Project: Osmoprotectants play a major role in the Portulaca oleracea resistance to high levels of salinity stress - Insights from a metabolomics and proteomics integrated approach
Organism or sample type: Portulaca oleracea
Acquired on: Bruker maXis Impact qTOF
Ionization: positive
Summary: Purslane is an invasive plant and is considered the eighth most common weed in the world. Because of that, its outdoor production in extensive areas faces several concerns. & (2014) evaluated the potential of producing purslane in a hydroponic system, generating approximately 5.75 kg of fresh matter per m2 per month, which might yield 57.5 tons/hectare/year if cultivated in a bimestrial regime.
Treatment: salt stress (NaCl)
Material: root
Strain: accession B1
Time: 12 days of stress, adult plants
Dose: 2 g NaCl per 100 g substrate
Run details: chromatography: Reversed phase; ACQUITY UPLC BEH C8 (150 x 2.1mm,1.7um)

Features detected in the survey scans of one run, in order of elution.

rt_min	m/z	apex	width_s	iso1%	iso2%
17.48	781.1	1.0e3	13	-	-
17.48	955.2	8.8e2	5	-	-
17.49	926.8	1.2e3	11	-	-
17.49	836.8	9.5e2	4	-	-
17.50	825.8	2.0e3	21	-	-
17.50	839.1	1.1e3	52	-	-
17.50	849.8	8.9e2	7	-	-
17.51	797.6	9.1e2	18	-	-
17.51	751.5	8.6e2	22	-	-
17.52	310.9	1.8e3	59	-	-
17.52	301.1	1.0e3	8	-	-
17.52	397.3	9.8e2	12	-	-
17.52	780.6	9.0e2	22	-	-
17.52	661.8	8.8e2	9	-	-
17.53	327.2	1.3e3	3	-	-
17.53	948.8	1.1e3	12	-	-
17.53	378.9	8.4e2	12	-	-
17.54	362.9	1.4e3	7	-	-
17.54	381.3	1.3e3	12	-	-
17.54	829.7	1.2e3	2	-	-
17.54	388.2	8.6e2	8	-	-
17.55	522.6	9.2e2	10	-	-
17.56	367.1	1.3e3	39	-	-
17.56	846.7	1.2e3	22	-	-
17.56	823.8	8.4e2	9	-	-
17.56	587.4	1.1e3	87	-	-
17.58	845.7	2.0e3	19	-	-
17.58	926.8	1.9e3	3	76	-
17.58	327.0	1.2e3	17	-	-
17.58	327.2	1.1e3	5	-	-
17.58	856.7	8.8e2	9	-	-
17.59	430.9	9.0e2	8	-	-
17.60	285.0	1.2e3	16	-	-
17.60	608.6	1.2e3	21	-	-
17.60	397.4	1.1e3	7	-	-
17.61	947.7	1.4e3	12	-	-
17.61	829.7	1.3e3	9	63	-
17.61	926.8	2.1e3	2	-	-
17.61	897.7	1.5e3	4	-	-
17.61	856.8	1.1e3	10	-	-
